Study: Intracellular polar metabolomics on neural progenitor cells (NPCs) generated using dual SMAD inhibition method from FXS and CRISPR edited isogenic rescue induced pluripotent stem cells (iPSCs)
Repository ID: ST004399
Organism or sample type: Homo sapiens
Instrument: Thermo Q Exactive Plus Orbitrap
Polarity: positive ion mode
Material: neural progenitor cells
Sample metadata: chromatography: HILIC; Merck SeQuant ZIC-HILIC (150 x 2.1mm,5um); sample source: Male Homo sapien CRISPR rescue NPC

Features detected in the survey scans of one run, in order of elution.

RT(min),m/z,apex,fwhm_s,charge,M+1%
9.37,156.077,3.7e5,36,-,-
9.37,466.020,3.4e5,9,-,-
9.37,220.999,1.3e5,9,-,-
9.37,400.145,1.3e5,11,-,-
9.37,325.092,9.8e4,7,-,-
9.37,142.031,8.7e4,14,-,-
9.37,446.046,5.3e4,6,-,-
9.39,220.003,7.8e5,11,-,-
9.39,424.064,4.4e5,9,-,-
9.39,205.022,3.1e5,10,-,-
9.39,305.027,2.0e5,11,-,-
9.39,589.028,1.6e5,7,-,-
9.39,565.083,1.3e5,7,-,-
9.39,532.187,1.1e5,9,-,-
9.39,120.966,1.1e5,13,-,-
9.39,251.166,9.1e4,7,-,-
9.39,223.033,6.4e4,7,-,-
9.39,112.095,6.1e4,17,-,-
9.42,353.114,1.1e5,10,-,-
9.42,212.105,9.8e4,19,-,-
9.42,143.023,7.7e4,11,-,-
9.42,213.094,7.6e4,31,-,-
9.42,185.128,6.3e4,46,-,-
9.42,215.094,5.8e4,14,-,-
9.42,175.108,5.2e4,24,-,-
9.44,302.999,1.2e5,11,-,-
9.44,492.008,8.3e4,14,-,-
9.44,169.133,6.6e4,23,-,-
9.44,184.108,5.9e4,40,-,-
9.46,422.978,2.0e5,10,-,-
9.46,182.129,1.7e5,29,-,-
9.46,184.082,1.6e5,17,-,-
9.46,545.987,1.5e5,9,-,-
9.46,142.021,1.3e5,11,-,-
9.46,209.059,1.1e5,13,-,-
9.46,400.976,7.5e4,10,-,-
9.46,329.661,6.0e4,9,-,-
9.49,165.102,3.7e5,23,-,-
9.49,299.970,3.1e5,11,-,-
9.49,348.070,8.0e4,9,-,-
9.49,197.092,6.6e4,74,-,-
9.49,75.057,6.4e4,21,-,-
9.49,365.207,4.6e4,13,-,-
9.49,127.050,4.6e4,21,-,-
9.51,379.936,2.5e5,14,-,-
9.51,502.945,2.1e5,9,-,-
9.51,270.064,1.1e5,21,-,-
9.51,276.155,6.8e4,10,-,-
9.51,145.049,5.7e4,17,-,-
9.54,459.902,3.0e5,11,-,-
9.54,263.123,1.2e5,13,-,-
9.54,275.934,9.0e4,21,-,-
9.54,119.085,7.5e4,10,-,-
9.54,263.081,6.3e4,19,-,-
9.54,439.903,6.3e4,13,-,-
9.54,457.926,5.8e4,7,-,-
9.54,277.967,5.7e4,14,-,-
9.54,167.093,4.9e4,10,-,-
9.54,88.040,4.7e4,9,-,-
9.54,227.102,4.6e4,11,-,-
9.54,293.098,4.5e4,11,-,-
9.54,237.163,4.4e4,16,-,-
9.54,156.102,3.7e4,11,-,-
9.56,259.957,1.2e5,14,-,-
9.56,414.884,1.1e5,19,-,-
9.56,519.869,7.0e4,11,-,-
9.56,224.058,5.0e4,10,-,-
9.56,373.911,4.1e4,13,-,-
9.56,222.097,3.9e4,11,-,-
9.58,335.073,2.7e5,10,-,-
9.58,336.894,2.6e5,19,-,-
9.58,300.983,1.7e5,17,-,-
9.58,233.059,8.6e4,37,-,-
9.58,248.087,8.1e4,7,-,-
9.58,290.145,7.5e4,7,-,-
9.58,109.029,7.1e4,16,-,-
9.58,256.927,6.5e4,16,-,-
9.58,481.884,5.6e4,6,-,-
9.58,133.061,5.3e4,9,-,-
9.58,140.107,4.8e4,19,-,-
9.58,140.011,4.8e4,9,-,-
9.61,203.006,6.6e5,36,1,13
9.61,416.860,3.5e5,11,-,-
9.61,88.022,3.2e5,17,-,-
9.61,218.984,2.3e5,37,-,-
9.61,146.980,2.3e5,73,-,-
9.61,357.933,1.9e5,21,-,-
9.61,476.826,7.9e4,14,-,-
9.61,177.957,6.2e4,13,-,-
9.61,81.034,5.1e4,33,-,-
9.61,122.060,4.8e4,16,-,-
9.61,210.133,3.9e4,17,-,-
9.61,280.186,3.9e4,13,-,-
9.63,134.027,2.8e5,10,-,-
9.63,267.064,2.5e5,11,-,-
9.63,124.052,7.9e4,64,-,-
9.63,438.842,7.8e4,13,-,-
9.63,221.017,7.1e4,17,-,-
9.63,654.770,4.2e4,9,-,-
9.65,278.994,9.4e4,14,-,-
9.65,482.996,7.6e4,10,-,-
9.65,556.793,5.0e4,9,-,-
9.65,123.051,5.0e4,19,-,-
9.65,221.092,4.7e4,10,-,-
9.68,319.072,5.1e5,10,-,-
9.68,462.066,1.8e5,16,-,-
9.68,456.840,6.0e4,14,-,-
9.68,500.023,5.9e4,6,-,-
9.68,180.102,5.2e4,16,-,-
9.68,320.020,4.7e4,10,-,-
9.70,160.043,1.7e5,21,-,-
9.70,112.095,7.3e4,23,-,-
9.70,119.085,7.2e4,16,-,-
9.70,116.127,4.6e4,11,-,-
9.73,243.026,8.6e4,20,-,-
9.73,304.161,6.3e4,9,-,-
9.73,150.055,5.4e4,20,-,-
9.73,358.876,4.4e4,13,-,-
9.75,112.051,4.3e5,14,-,-
9.75,389.131,2.4e5,11,-,-
9.75,104.103,2.0e5,9,-,-
9.75,396.860,1.1e5,19,-,-
9.75,132.115,9.5e4,20,-,-
9.75,316.894,8.1e4,19,-,-
9.75,268.118,8.0e4,37,-,-
9.75,215.158,4.6e4,17,-,-
9.77,161.071,5.6e4,23,-,-
9.80,258.662,1.2e5,17,-,-
9.80,273.036,1.2e5,13,-,-
9.80,276.155,1.0e5,10,-,-
9.80,205.082,8.3e4,11,-,-
9.80,219.005,7.2e4,9,-,-
9.80,118.065,6.0e4,42,-,-
9.80,304.299,5.9e4,13,-,-
9.80,133.079,5.0e4,23,-,-
9.80,180.138,4.8e4,23,-,-
9.82,104.103,3.2e5,7,-,-
9.82,303.047,8.4e4,27,-,-
9.82,268.089,8.0e4,40,-,-
9.82,131.123,7.3e4,17,-,-
9.82,248.112,6.9e4,43,-,-
9.82,262.139,6.7e4,13,-,-
9.82,163.133,6.6e4,31,-,-
9.82,205.097,5.6e4,16,-,-
9.85,195.106,2.3e5,156,-,-
9.85,182.084,8.6e4,13,-,-
9.85,118.083,8.5e4,43,-,-
9.85,118.091,7.7e4,26,-,-
9.85,167.154,5.9e4,17,-,-
9.85,167.093,5.4e4,11,-,-
9.85,178.086,4.7e4,14,-,-
9.87,105.104,2.9e5,16,-,-
9.87,220.009,1.3e5,10,-,-
9.87,181.001,9.3e4,10,-,-
9.87,114.078,6.0e4,36,-,-
9.87,75.057,5.7e4,33,-,-
9.87,164.070,5.4e4,44,-,-
9.89,176.118,3.5e5,16,-,-
9.89,222.116,1.7e5,44,-,-
9.89,212.084,1.1e5,53,-,-
9.92,725.925,1.4e5,10,-,-
9.92,104.073,9.9e4,17,-,-
9.92,119.085,9.2e4,16,-,-
9.92,268.118,8.6e4,31,-,-
9.92,276.004,6.3e4,9,-,-
9.92,177.095,4.6e4,24,-,-
9.92,175.082,4.5e4,9,-,-
9.94,118.061,4.9e5,11,-,-
9.94,104.111,4.4e5,13,-,-
9.94,546.998,3.0e5,13,1,29
9.94,97.029,2.9e5,10,-,-
9.94,567.969,2.4e5,16,-,-
9.94,298.114,1.3e5,10,-,-
9.94,212.105,1.2e5,30,-,-
9.94,91.095,1.0e5,29,-,-
9.94,274.971,9.2e4,6,-,-
9.94,87.056,5.7e4,34,-,-
9.96,627.949,7.6e5,14,1,23
9.96,262.050,7.3e5,16,-,-
9.96,100.051,2.4e5,29,-,-
9.96,176.037,2.2e5,14,-,-
9.96,139.098,1.7e5,30,-,-
9.96,586.976,1.3e5,13,-,-
9.96,567.061,1.2e5,10,-,-
9.96,553.061,1.1e5,16,-,-
9.96,212.085,1.0e5,20,-,-
9.96,545.949,7.5e4,9,-,-
9.96,337.171,7.1e4,9,-,-
9.96,208.133,5.6e4,16,-,-
9.96,144.113,4.0e4,23,-,-
9.99,205.154,6.6e5,16,1,13
9.99,104.097,1.3e5,17,-,-
9.99,118.065,7.3e4,11,-,-
9.99,575.030,6.2e4,10,-,-
9.99,830.838,5.8e4,9,-,-
10.01,137.059,5.5e5,20,-,-
10.01,366.096,4.4e5,10,-,-
10.01,170.081,2.6e5,51,-,-
10.01,766.698,2.0e5,27,-,-
10.01,104.113,1.6e5,17,-,-
